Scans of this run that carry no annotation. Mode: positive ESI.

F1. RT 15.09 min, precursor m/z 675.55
{265.25, 6}
{331.37, 2}
{405.40, 4}
{431.27, 2}
{449.39, 11}
{461.46, 7}
{487.44, 2}
{497.46, 2}
{515.48, 9}
{603.62, 4}
{621.56, 12}
{639.59, 31}
{657.58, 100}

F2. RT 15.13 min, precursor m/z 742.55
{407.41, 2}
{449.35, 13}
{461.49, 5}
{621.67, 2}
{639.57, 11}
{657.53, 70}
{675.47, 100}
{689.44, 3}
{707.44, 4}

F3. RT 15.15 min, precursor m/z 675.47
{265.13, 4}
{331.24, 2}
{405.38, 5}
{431.41, 3}
{449.39, 11}
{461.36, 9}
{487.52, 2}
{513.47, 3}
{515.51, 6}
{603.64, 2}
{621.55, 14}
{639.61, 31}
{657.51, 100}

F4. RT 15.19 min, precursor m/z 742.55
{449.31, 14}
{461.42, 5}
{621.64, 3}
{639.48, 12}
{657.52, 75}
{675.49, 100}
{689.60, 3}
{707.44, 4}

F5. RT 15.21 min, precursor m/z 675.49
{265.14, 5}
{331.28, 2}
{405.27, 5}
{431.39, 2}
{449.36, 12}
{461.45, 10}
{497.42, 3}
{515.36, 7}
{603.55, 4}
{621.66, 10}
{639.47, 32}
{657.52, 100}

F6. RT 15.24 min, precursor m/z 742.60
{449.34, 15}
{461.40, 5}
{621.61, 2}
{639.58, 11}
{657.48, 73}
{675.49, 100}
{689.51, 4}

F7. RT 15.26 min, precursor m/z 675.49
{265.13, 5}
{387.32, 2}
{405.43, 4}
{431.44, 2}
{449.36, 10}
{461.38, 9}
{497.52, 2}
{513.45, 2}
{515.47, 8}
{603.56, 2}
{621.56, 11}
{639.56, 24}
{657.52, 100}

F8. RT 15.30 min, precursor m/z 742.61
{449.36, 14}
{461.47, 5}
{639.56, 10}
{657.50, 70}
{675.48, 100}
{689.39, 3}
{707.35, 3}

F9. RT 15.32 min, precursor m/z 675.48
{265.13, 4}
{405.33, 4}
{449.36, 9}
{461.32, 7}
{479.34, 2}
{497.40, 2}
{515.50, 7}
{603.50, 6}
{621.50, 13}
{639.56, 25}
{657.51, 100}

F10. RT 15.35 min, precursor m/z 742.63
{449.37, 11}
{461.40, 5}
{621.59, 2}
{639.54, 12}
{657.57, 68}
{675.51, 100}
{689.54, 3}
{707.31, 3}

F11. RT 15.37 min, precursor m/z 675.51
{265.18, 4}
{331.35, 3}
{387.23, 2}
{405.38, 4}
{431.41, 2}
{449.31, 9}
{461.42, 9}
{487.49, 2}
{515.49, 8}
{603.53, 4}
{621.56, 12}
{639.57, 30}
{657.53, 100}

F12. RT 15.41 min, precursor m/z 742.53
{449.29, 13}
{461.40, 4}
{639.46, 11}
{657.53, 66}
{675.47, 100}
{689.52, 3}
{707.48, 2}

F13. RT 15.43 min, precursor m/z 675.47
{265.21, 6}
{405.23, 6}
{431.50, 3}
{449.38, 10}
{461.43, 5}
{479.42, 2}
{497.52, 3}
{513.37, 3}
{515.50, 9}
{603.66, 3}
{621.53, 12}
{639.58, 31}
{657.61, 100}

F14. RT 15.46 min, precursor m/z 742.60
{349.34, 2}
{449.33, 13}
{461.48, 4}
{621.53, 2}
{639.52, 11}
{657.57, 71}
{675.48, 100}
{689.51, 4}
{707.51, 3}

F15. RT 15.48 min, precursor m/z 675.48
{265.17, 5}
{331.28, 2}
{349.32, 2}
{405.30, 3}
{449.37, 11}
{461.45, 8}
{497.42, 2}
{515.46, 7}
{603.58, 3}
{621.61, 12}
{639.59, 32}
{657.55, 100}

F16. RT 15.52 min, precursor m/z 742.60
{449.38, 13}
{461.29, 4}
{621.49, 2}
{639.52, 10}
{657.49, 69}
{675.47, 100}
{689.55, 4}

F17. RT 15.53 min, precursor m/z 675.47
{265.26, 7}
{349.30, 2}
{405.37, 4}
{443.39, 2}
{449.31, 12}
{461.37, 6}
{497.40, 3}
{515.46, 7}
{603.56, 3}
{621.58, 14}
{639.53, 32}
{657.59, 100}

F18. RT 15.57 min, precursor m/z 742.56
{349.17, 2}
{449.33, 13}
{461.38, 4}
{621.49, 2}
{639.50, 11}
{657.48, 68}
{675.50, 100}
{689.41, 3}
{707.56, 2}

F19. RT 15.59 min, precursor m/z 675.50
{265.23, 4}
{331.33, 4}
{349.37, 2}
{405.35, 3}
{449.39, 8}
{461.37, 7}
{487.31, 2}
{497.34, 3}
{515.48, 8}
{603.48, 2}
{621.61, 11}
{639.56, 32}
{657.61, 100}

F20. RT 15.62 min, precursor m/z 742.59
{349.30, 2}
{449.43, 13}
{461.40, 5}
{639.62, 11}
{657.49, 73}
{675.46, 100}
{689.58, 2}
{707.42, 2}

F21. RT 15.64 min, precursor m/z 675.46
{265.24, 6}
{387.37, 2}
{405.33, 6}
{449.39, 11}
{461.41, 6}
{487.54, 2}
{515.49, 8}
{603.58, 4}
{621.58, 15}
{639.55, 37}
{657.53, 100}

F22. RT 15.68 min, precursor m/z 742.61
{349.30, 3}
{449.41, 11}
{461.39, 4}
{639.57, 9}
{657.50, 69}
{675.50, 100}
{689.37, 4}
{707.38, 3}

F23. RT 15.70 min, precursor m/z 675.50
{265.25, 5}
{387.39, 2}
{405.40, 3}
{449.39, 12}
{461.48, 7}
{497.40, 3}
{513.53, 2}
{515.41, 8}
{603.60, 3}
{621.56, 14}
{639.60, 31}
{657.54, 100}

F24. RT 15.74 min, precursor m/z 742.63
{449.43, 12}
{461.45, 5}
{639.53, 10}
{657.50, 71}
{675.48, 100}
{689.53, 4}
{707.41, 4}

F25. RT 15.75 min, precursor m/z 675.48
{265.23, 5}
{331.27, 3}
{349.35, 2}
{405.37, 6}
{431.37, 3}
{449.44, 11}
{461.32, 7}
{497.34, 3}
{515.51, 9}
{603.51, 4}
{621.49, 9}
{639.47, 32}
{657.55, 100}

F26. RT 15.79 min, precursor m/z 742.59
{449.39, 15}
{461.43, 4}
{639.57, 12}
{657.50, 71}
{675.48, 100}
{689.52, 3}
{707.27, 3}

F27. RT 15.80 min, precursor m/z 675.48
{265.26, 5}
{331.22, 4}
{387.29, 3}
{405.39, 5}
{449.34, 13}
{461.37, 8}
{487.44, 3}
{497.50, 3}
{515.48, 10}
{603.48, 4}
{621.61, 10}
{639.62, 35}
{657.52, 100}

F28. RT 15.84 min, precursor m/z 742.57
{449.40, 13}
{461.44, 4}
{639.59, 10}
{657.52, 68}
{675.46, 100}
{689.51, 4}
{707.37, 4}

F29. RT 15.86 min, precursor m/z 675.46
{265.22, 5}
{387.40, 2}
{405.23, 4}
{431.42, 4}
{449.41, 15}
{461.35, 9}
{497.50, 3}
{513.39, 2}
{515.53, 7}
{603.58, 4}
{621.63, 11}
{639.61, 33}
{657.51, 100}

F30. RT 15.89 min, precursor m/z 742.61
{449.42, 11}
{461.45, 3}
{639.57, 9}
{657.50, 66}
{675.47, 100}
{689.53, 4}
{707.50, 2}

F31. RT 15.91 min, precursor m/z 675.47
{265.12, 4}
{405.27, 4}
{449.32, 12}
{461.42, 9}
{513.48, 2}
{515.47, 6}
{621.59, 10}
{639.61, 25}
{657.60, 100}

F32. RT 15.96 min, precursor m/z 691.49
{221.17, 12}
{233.28, 21}
{235.23, 24}
{265.31, 8}
{277.27, 100}
{279.18, 9}
{303.25, 16}
{309.16, 24}
{321.22, 55}
{323.25, 16}
{343.24, 15}
{353.18, 12}
{397.18, 8}
{471.41, 9}
{491.35, 15}
{579.47, 68}
{603.51, 26}
{647.52, 42}

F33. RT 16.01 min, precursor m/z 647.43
{221.14, 7}
{233.31, 19}
{235.14, 15}
{252.93, 6}
{255.06, 11}
{265.17, 11}
{277.30, 100}
{279.13, 9}
{299.27, 11}
{309.11, 15}
{321.20, 42}
{343.45, 9}
{365.18, 6}
{447.57, 6}
{471.44, 10}
{535.38, 55}
{559.40, 14}
{603.51, 23}

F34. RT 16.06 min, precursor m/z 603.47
{190.93, 8}
{209.14, 10}
{221.13, 14}
{233.25, 32}
{235.13, 8}
{265.08, 10}
{277.25, 97}
{279.19, 14}
{299.35, 25}
{305.26, 14}
{309.18, 8}
{321.25, 56}
{359.31, 10}
{403.39, 15}
{447.48, 15}
{491.38, 100}
{515.47, 26}
{559.50, 35}

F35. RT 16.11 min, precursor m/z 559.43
{165.01, 6}
{177.04, 12}
{209.11, 6}
{221.08, 7}
{233.23, 10}
{235.16, 16}
{253.01, 6}
{255.17, 13}
{265.23, 5}
{277.21, 100}
{303.34, 8}
{321.18, 19}
{323.12, 5}
{359.33, 17}
{403.43, 11}
{447.36, 96}
{471.45, 13}
{515.45, 11}

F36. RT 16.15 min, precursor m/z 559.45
{165.04, 6}
{177.07, 12}
{221.15, 6}
{233.27, 12}
{235.14, 11}
{253.17, 9}
{255.16, 10}
{277.21, 100}
{279.28, 6}
{303.27, 6}
{315.32, 5}
{321.32, 23}
{323.17, 9}
{359.34, 17}
{403.29, 6}
{447.40, 94}
{471.36, 15}
{515.44, 16}

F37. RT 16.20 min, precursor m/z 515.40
{165.04, 4}
{177.13, 7}
{191.06, 4}
{209.09, 8}
{211.12, 2}
{221.15, 4}
{233.21, 9}
{235.08, 3}
{277.24, 24}
{279.24, 4}
{297.09, 3}
{303.26, 3}
{315.27, 11}
{321.29, 25}
{359.35, 6}
{403.28, 100}
{427.44, 3}
{471.46, 6}

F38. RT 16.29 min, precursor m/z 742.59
{449.33, 17}
{461.44, 6}
{531.41, 2}
{621.52, 4}
{639.58, 14}
{657.53, 83}
{675.47, 100}
{689.41, 4}
{707.24, 3}

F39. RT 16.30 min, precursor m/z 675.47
{265.14, 5}
{405.37, 5}
{431.44, 2}
{449.30, 9}
{461.38, 10}
{497.46, 2}
{515.49, 8}
{621.60, 12}
{639.59, 35}
{657.60, 100}

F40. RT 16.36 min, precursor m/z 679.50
{219.11, 31}
{221.05, 62}
{265.14, 56}
{309.14, 56}
{327.31, 19}
{353.29, 71}
{371.48, 54}
{397.28, 61}
{415.42, 23}
{441.34, 49}
{459.46, 36}
{485.30, 29}
{529.50, 21}
{547.51, 43}
{573.43, 27}
{591.45, 100}
{617.31, 19}
{635.44, 52}

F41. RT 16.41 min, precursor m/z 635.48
{221.15, 32}
{265.18, 40}
{283.07, 18}
{309.31, 39}
{327.25, 23}
{353.36, 27}
{371.26, 20}
{397.40, 28}
{399.56, 8}
{415.35, 10}
{441.33, 21}
{459.44, 11}
{485.36, 18}
{503.42, 16}
{529.27, 9}
{547.46, 59}
{591.54, 100}
{617.54, 9}

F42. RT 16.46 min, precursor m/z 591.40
{177.04, 64}
{219.15, 22}
{221.18, 71}
{223.13, 12}
{265.19, 52}
{309.27, 38}
{311.19, 9}
{327.12, 16}
{353.26, 48}
{371.35, 12}
{397.29, 30}
{415.40, 29}
{459.33, 11}
{485.52, 16}
{503.46, 75}
{529.58, 9}
{547.38, 100}
{573.37, 16}

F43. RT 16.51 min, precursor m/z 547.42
{175.09, 11}
{177.08, 100}
{219.03, 9}
{221.14, 37}
{223.23, 10}
{239.23, 9}
{265.16, 44}
{283.26, 26}
{309.23, 50}
{327.24, 30}
{353.30, 32}
{371.39, 17}
{397.31, 35}
{415.37, 14}
{441.31, 36}
{459.33, 71}
{503.45, 74}
{529.41, 16}

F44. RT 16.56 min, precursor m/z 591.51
{174.97, 23}
{177.05, 55}
{219.13, 11}
{221.11, 48}
{223.18, 13}
{265.19, 59}
{283.15, 27}
{309.12, 77}
{327.09, 30}
{353.34, 40}
{371.38, 18}
{397.26, 29}
{441.34, 21}
{459.33, 37}
{485.35, 34}
{503.53, 100}
{547.40, 95}
{573.38, 24}

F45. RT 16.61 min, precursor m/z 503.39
{175.05, 13}
{177.06, 100}
{219.04, 6}
{221.14, 60}
{223.23, 4}
{239.19, 13}
{265.14, 48}
{267.06, 5}
{283.21, 26}
{309.26, 60}
{327.31, 19}
{353.27, 24}
{371.32, 27}
{397.38, 27}
{415.31, 95}
{441.40, 7}
{459.42, 56}
{485.34, 15}

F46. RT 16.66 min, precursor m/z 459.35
{132.90, 63}
{174.98, 8}
{177.04, 100}
{195.17, 4}
{219.19, 5}
{221.10, 58}
{223.08, 9}
{239.21, 12}
{265.17, 52}
{267.17, 3}
{283.34, 10}
{309.27, 37}
{327.22, 19}
{353.30, 47}
{371.29, 88}
{397.36, 11}
{415.35, 78}
{441.36, 16}

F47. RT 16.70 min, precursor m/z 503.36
{175.08, 12}
{177.05, 100}
{219.18, 4}
{221.12, 38}
{223.03, 5}
{239.23, 6}
{265.18, 32}
{267.30, 8}
{283.14, 21}
{309.20, 44}
{327.29, 20}
{353.20, 18}
{371.36, 21}
{397.32, 27}
{415.46, 76}
{441.49, 7}
{459.43, 75}
{485.36, 18}

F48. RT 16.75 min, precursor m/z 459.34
{133.01, 45}
{160.95, 4}
{174.98, 10}
{177.00, 100}
{219.10, 8}
{221.12, 49}
{223.22, 6}
{237.39, 4}
{239.16, 10}
{265.19, 37}
{283.22, 9}
{309.14, 43}
{327.24, 16}
{353.26, 41}
{371.40, 69}
{397.29, 7}
{415.34, 64}
{441.40, 11}

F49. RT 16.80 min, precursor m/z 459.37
{132.97, 52}
{175.03, 10}
{177.02, 100}
{218.98, 5}
{221.08, 54}
{223.10, 8}
{239.20, 12}
{265.08, 47}
{267.09, 4}
{283.28, 14}
{309.22, 33}
{327.33, 27}
{353.32, 29}
{355.17, 5}
{371.25, 80}
{397.39, 10}
{415.41, 72}
{441.42, 14}

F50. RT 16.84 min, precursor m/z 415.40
{130.96, 3}
{132.99, 100}
{161.11, 2}
{175.04, 9}
{177.01, 95}
{179.10, 3}
{195.04, 2}
{219.16, 6}
{221.12, 46}
{223.09, 5}
{239.28, 12}
{265.16, 31}
{283.25, 11}
{309.20, 24}
{327.24, 68}
{353.33, 8}
{371.36, 62}
{397.27, 19}

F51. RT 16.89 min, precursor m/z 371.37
{130.96, 3}
{133.03, 99}
{175.03, 2}
{177.03, 100}
{179.06, 2}
{195.16, 2}
{221.12, 29}
{239.20, 5}
{265.15, 27}
{283.25, 47}
{309.19, 11}
{327.17, 39}
{353.23, 20}

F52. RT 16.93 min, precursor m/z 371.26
{132.97, 100}
{175.04, 5}
{177.04, 94}
{195.14, 3}
{221.09, 26}
{239.21, 4}
{265.17, 25}
{283.25, 49}
{309.19, 8}
{327.26, 43}
{353.18, 22}

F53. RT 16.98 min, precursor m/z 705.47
{219.20, 9}
{221.20, 9}
{235.15, 24}
{247.31, 14}
{255.07, 10}
{265.09, 9}
{279.03, 10}
{291.22, 100}
{299.12, 17}
{309.19, 16}
{335.24, 51}
{343.25, 16}
{353.23, 10}
{397.34, 13}
{485.49, 9}
{579.53, 30}
{617.48, 21}
{661.51, 22}

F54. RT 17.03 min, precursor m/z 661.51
{221.11, 12}
{235.16, 20}
{247.15, 28}
{255.18, 8}
{261.20, 9}
{265.21, 9}
{291.23, 100}
{299.25, 13}
{309.13, 15}
{317.29, 17}
{335.21, 39}
{343.39, 9}
{353.26, 10}
{361.48, 9}
{529.48, 16}
{535.51, 38}
{573.54, 22}
{617.42, 31}

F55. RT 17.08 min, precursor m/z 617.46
{176.94, 9}
{209.14, 7}
{221.03, 13}
{235.17, 10}
{247.23, 21}
{255.18, 7}
{265.15, 13}
{279.17, 15}
{291.31, 100}
{299.25, 16}
{317.20, 9}
{335.30, 51}
{403.32, 13}
{441.42, 6}
{485.37, 9}
{491.35, 36}
{529.40, 21}
{573.53, 24}

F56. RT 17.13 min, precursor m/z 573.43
{177.01, 10}
{221.11, 9}
{235.20, 15}
{247.18, 12}
{253.00, 5}
{255.15, 12}
{279.21, 6}
{291.20, 100}
{315.13, 6}
{317.24, 11}
{323.20, 5}
{335.31, 27}
{359.28, 17}
{379.14, 5}
{403.29, 9}
{447.31, 57}
{485.38, 17}
{529.50, 22}

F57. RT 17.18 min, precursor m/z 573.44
{177.05, 11}
{221.13, 6}
{235.21, 10}
{247.26, 14}
{253.08, 5}
{255.14, 12}
{265.10, 5}
{273.29, 5}
{279.18, 6}
{291.19, 100}
{317.32, 11}
{323.15, 5}
{335.27, 24}
{359.29, 15}
{403.36, 5}
{447.36, 55}
{485.50, 17}
{529.46, 14}

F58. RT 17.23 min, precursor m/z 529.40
{164.97, 8}
{177.02, 8}
{191.10, 6}
{209.04, 12}
{211.08, 4}
{221.13, 6}
{235.18, 4}
{247.22, 22}
{279.14, 6}
{291.22, 52}
{297.13, 5}
{315.25, 15}
{317.32, 9}
{335.21, 43}
{359.34, 11}
{403.31, 100}
{441.33, 12}
{485.50, 10}

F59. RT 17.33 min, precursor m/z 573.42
{164.96, 5}
{177.04, 10}
{209.07, 6}
{221.12, 9}
{235.08, 14}
{247.26, 8}
{253.12, 6}
{255.17, 9}
{265.21, 7}
{291.28, 100}
{309.16, 6}
{317.23, 9}
{335.27, 22}
{359.28, 14}
{403.36, 8}
{447.31, 85}
{485.50, 20}
{529.46, 18}

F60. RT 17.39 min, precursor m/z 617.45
{191.12, 6}
{209.06, 8}
{221.10, 7}
{235.13, 11}
{247.26, 16}
{255.07, 7}
{265.13, 11}
{279.21, 12}
{291.26, 73}
{299.21, 19}
{309.22, 10}
{335.25, 44}
{385.32, 7}
{403.41, 9}
{447.35, 7}
{491.34, 100}
{529.63, 19}
{573.37, 22}

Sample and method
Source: Celastrus orbiculatus
Acquired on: Thermo LTQ
Title: 20200424 Celastrace orbiculatus CBNU
MassIVE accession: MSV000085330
